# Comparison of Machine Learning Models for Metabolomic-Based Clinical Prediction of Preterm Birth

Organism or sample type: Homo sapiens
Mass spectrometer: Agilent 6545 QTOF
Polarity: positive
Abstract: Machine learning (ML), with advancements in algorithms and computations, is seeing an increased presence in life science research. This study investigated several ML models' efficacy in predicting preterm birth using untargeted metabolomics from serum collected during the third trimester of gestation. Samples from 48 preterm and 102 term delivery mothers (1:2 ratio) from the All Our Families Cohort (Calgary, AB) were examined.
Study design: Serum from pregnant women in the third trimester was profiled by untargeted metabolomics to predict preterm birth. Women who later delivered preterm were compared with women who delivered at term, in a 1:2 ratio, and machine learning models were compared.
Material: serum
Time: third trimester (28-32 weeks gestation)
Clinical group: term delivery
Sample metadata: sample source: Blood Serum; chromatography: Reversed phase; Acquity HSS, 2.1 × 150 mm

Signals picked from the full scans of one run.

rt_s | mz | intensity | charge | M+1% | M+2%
477 | 469.286 | 6.6e2 | - | - | -
477 | 82.022 | 3.3e2 | - | - | -
477 | 459.068 | 4.9e2 | - | - | -
477 | 302.999 | 4.5e2 | - | - | -
477 | 179.013 | 4.2e2 | - | - | -
477 | 219.047 | 9.5e2 | - | - | -
477 | 315.213 | 5.9e2 | - | - | -
477 | 105.935 | 5.2e2 | - | - | -
477 | 171.026 | 3.6e2 | - | - | -
478 | 359.239 | 8.9e2 | - | - | -
478 | 158.519 | 6.5e2 | - | - | -
478 | 150.016 | 4.2e2 | - | - | -
478 | 491.802 | 3.5e2 | - | - | -
478 | 104.008 | 3.0e2 | - | - | -
478 | 224.074 | 7.0e2 | - | - | -
478 | 469.788 | 3.8e2 | - | - | -
478 | 369.187 | 3.3e2 | - | - | -
479 | 385.221 | 4.7e2 | - | - | -
479 | 367.211 | 4.3e2 | - | - | -
480 | 172.170 | 6.4e2 | - | - | -
480 | 447.776 | 3.9e2 | - | - | -
480 | 491.801 | 2.5e2 | - | - | -
481 | 425.763 | 3.2e2 | - | - | -
481 | 86.517 | 3.5e2 | - | - | -
481 | 107.950 | 4.6e2 | - | - | -
481 | 92.503 | 3.2e2 | - | - | -
482 | 249.146 | 6.9e2 | - | - | -
482 | 277.141 | 6.5e2 | - | - | -
482 | 425.260 | 5.2e2 | - | - | -
482 | 281.172 | 3.6e2 | - | - | -
482 | 112.966 | 3.1e2 | - | - | -
482 | 254.246 | 2.7e2 | - | - | -
483 | 221.151 | 1.2e3 | - | - | -
484 | 247.130 | 6.1e2 | - | - | -
484 | 223.130 | 1.1e3 | - | - | -
485 | 403.248 | 3.6e2 | - | - | -
485 | 97.969 | 2.5e2 | - | - | -
485 | 447.276 | 4.8e2 | - | - | -
486 | 461.271 | 2.9e2 | - | - | -
486 | 111.968 | 2.7e2 | - | - | -
486 | 92.503 | 4.7e2 | - | - | -
487 | 142.976 | 7.6e2 | - | - | -
487 | 307.187 | 4.2e2 | - | - | -
487 | 943.988 | 3.6e2 | - | - | -
487 | 104.008 | 2.9e2 | - | - | -
487 | 119.959 | 2.7e2 | - | - | -
488 | 90.976 | 4.0e2 | - | - | -
488 | 417.244 | 2.9e2 | - | - | -
488 | 255.156 | 1.2e3 | - | - | -
488 | 425.214 | 1.0e3 | - | - | -
489 | 159.963 | 3.1e2 | - | - | -
489 | 143.958 | 3.0e2 | - | - | -
490 | 305.171 | 3.5e2 | - | - | -
491 | 122.019 | 3.1e2 | - | - | -
491 | 299.182 | 3.7e2 | - | - | -
491 | 82.022 | 3.0e2 | - | - | -
492 | 257.071 | 3.0e2 | - | - | -
492 | 230.248 | 2.8e2 | - | - | -
492 | 450.319 | 5.6e2 | - | - | -
492 | 268.263 | 3.1e2 | - | - | -
492 | 606.381 | 2.7e2 | - | - | -
492 | 472.301 | 7.4e2 | - | - | -
493 | 432.309 | 4.0e2 | - | - | -
493 | 414.299 | 4.4e2 | - | - | -
493 | 299.146 | 6.0e2 | - | - | -
493 | 608.373 | 4.0e2 | - | - | -
493 | 564.378 | 3.8e2 | - | - | -
494 | 140.961 | 2.9e2 | - | - | -
494 | 586.359 | 4.8e2 | 2 | 61 | -
494 | 563.375 | 1.2e3 | - | - | -
494 | 370.294 | 3.3e2 | - | - | -
494 | 213.148 | 2.7e2 | - | - | -
495 | 119.960 | 3.1e2 | - | - | -
495 | 92.503 | 4.0e2 | - | - | -
495 | 343.208 | 3.3e2 | - | - | -
495 | 404.206 | 3.2e2 | - | - | -
495 | 104.008 | 2.7e2 | - | - | -
496 | 253.140 | 6.1e2 | - | - | -
496 | 387.179 | 4.2e2 | - | - | -
496 | 258.279 | 4.0e2 | - | - | -
496 | 239.125 | 6.4e2 | - | - | -
496 | 425.135 | 4.9e2 | - | - | -
497 | 564.347 | 4.5e2 | 2 | 66 | -
497 | 191.599 | 8.3e2 | - | - | -
497 | 259.130 | 3.8e2 | - | - | -
498 | 303.216 | 1.2e3 | - | - | -
498 | 542.334 | 4.9e2 | 2 | 53 | -
498 | 347.180 | 4.1e2 | - | - | -
498 | 253.178 | 4.0e2 | - | - | -
498 | 171.085 | 3.8e2 | - | - | -
498 | 279.155 | 2.3e2 | - | - | -
499 | 112.966 | 3.2e2 | - | - | -
499 | 520.822 | 3.2e2 | - | - | -
500 | 173.988 | 2.5e2 | - | - | -
500 | 198.186 | 7.2e2 | - | - | -
500 | 520.320 | 5.1e2 | - | - | -
500 | 223.130 | 2.6e2 | - | - | -
500 | 280.189 | 6.9e2 | - | - | -
500 | 90.976 | 3.4e2 | - | - | -
501 | 86.517 | 3.5e2 | - | - | -
501 | 681.437 | 3.1e2 | - | - | -
501 | 396.239 | 2.9e2 | - | - | -
501 | 119.959 | 2.6e2 | - | - | -
502 | 412.320 | 6.4e2 | - | - | -
502 | 140.962 | 3.0e2 | - | - | -
502 | 254.120 | 1.3e3 | - | - | -
502 | 311.146 | 4.9e2 | - | - | -
502 | 498.308 | 4.8e2 | 2 | 75 | -
502 | 259.130 | 2.8e2 | - | - | -
502 | 279.193 | 4.9e2 | - | - | -
502 | 637.411 | 4.5e2 | - | - | -
502 | 143.959 | 3.9e2 | - | - | -
502 | 255.156 | 3.8e2 | - | - | -
503 | 263.161 | 1.0e3 | - | - | -
503 | 476.796 | 2.9e2 | - | - | -
503 | 407.182 | 5.5e2 | - | - | -
503 | 178.581 | 6.7e2 | - | - | -
503 | 759.427 | 6.2e2 | - | - | -
503 | 199.093 | 4.1e2 | - | - | -
504 | 472.302 | 1.3e3 | 1 | 29 | -
504 | 339.153 | 7.9e2 | - | - | -
504 | 593.385 | 7.8e2 | - | - | -
504 | 224.604 | 7.7e2 | - | - | -
504 | 262.144 | 6.4e2 | - | - | -
504 | 414.298 | 5.4e2 | - | - | -
504 | 221.117 | 3.2e2 | - | - | -
504 | 450.320 | 1.3e3 | 1 | 36 | -
504 | 208.099 | 4.0e2 | - | - | -
504 | 374.163 | 3.5e2 | - | - | -
504 | 269.147 | 6.6e2 | - | - | -
504 | 476.294 | 4.9e2 | - | - | -
505 | 278.182 | 3.3e2 | - | - | -
505 | 307.048 | 6.1e2 | - | - | -
505 | 467.166 | 6.1e2 | - | - | -
505 | 454.281 | 4.7e2 | - | - | -
505 | 172.052 | 4.2e2 | - | - | -
505 | 347.181 | 3.9e2 | - | - | -
505 | 233.153 | 3.6e2 | - | - | -
505 | 269.172 | 5.8e2 | - | - | -
505 | 275.161 | 5.7e2 | - | - | -
505 | 159.963 | 3.6e2 | - | - | -
505 | 550.362 | 3.1e2 | - | - | -
506 | 549.359 | 8.6e2 | - | - | -
506 | 943.988 | 3.0e2 | - | - | -
507 | 251.127 | 4.8e2 | - | - | -
507 | 437.192 | 4.3e2 | - | - | -
507 | 255.099 | 3.9e2 | - | - | -
508 | 130.966 | 1.2e3 | - | - | -
509 | 156.965 | 3.9e2 | - | - | -
509 | 281.172 | 3.3e2 | - | - | -
509 | 265.177 | 2.6e2 | - | - | -
509 | 505.333 | 1.3e3 | - | - | -
509 | 333.202 | 4.1e2 | - | - | -
509 | 276.193 | 3.6e2 | - | - | -
509 | 116.971 | 2.8e2 | - | - | -
509 | 439.229 | 9.2e2 | - | - | -
510 | 462.310 | 3.8e2 | - | - | -
510 | 506.336 | 3.6e2 | - | - | -
510 | 561.360 | 3.3e2 | - | - | -
511 | 86.517 | 3.8e2 | - | - | -
511 | 159.963 | 2.8e2 | - | - | -
511 | 363.177 | 4.4e2 | - | - | -
511 | 104.008 | 2.8e2 | - | - | -
511 | 140.961 | 2.8e2 | - | - | -
512 | 339.177 | 1.3e3 | - | - | -
512 | 209.153 | 1.1e3 | - | - | -
512 | 489.302 | 3.3e2 | - | - | -
512 | 121.088 | 5.2e2 | - | - | -
512 | 231.136 | 5.1e2 | - | - | -
513 | 122.096 | 8.0e2 | - | - | -
513 | 335.218 | 3.5e2 | - | - | -
513 | 82.022 | 3.4e2 | - | - | -
513 | 263.161 | 2.8e2 | - | - | -
513 | 483.255 | 3.3e2 | - | - | -
513 | 615.380 | 3.1e2 | - | - | -
514 | 111.020 | 3.0e2 | - | - | -
514 | 269.208 | 6.6e2 | - | - | -
514 | 122.019 | 2.8e2 | - | - | -
515 | 305.208 | 8.2e2 | - | - | -
515 | 186.185 | 5.3e2 | - | - | -
515 | 89.940 | 3.9e2 | - | - | -
517 | 593.369 | 4.0e2 | - | - | -
517 | 112.966 | 3.6e2 | - | - | -
518 | 333.167 | 1.2e3 | - | - | -
518 | 90.976 | 3.8e2 | - | - | -
518 | 156.966 | 3.4e2 | - | - | -
519 | 98.984 | 4.0e2 | - | - | -
519 | 282.278 | 3.2e2 | - | - | -
520 | 348.989 | 1.2e3 | - | - | -
520 | 373.255 | 6.3e2 | - | - | -
520 | 223.130 | 4.7e2 | - | - | -
520 | 571.355 | 4.1e2 | - | - | -
520 | 350.986 | 1.1e3 | - | - | -
520 | 239.125 | 5.4e2 | - | - | -
520 | 352.984 | 3.2e2 | - | - | -
520 | 119.960 | 2.8e2 | - | - | -
520 | 327.007 | 3.7e2 | - | - | -
520 | 329.005 | 3.2e2 | - | - | -
521 | 447.273 | 4.6e2 | - | - | -
522 | 184.591 | 3.6e2 | - | - | -
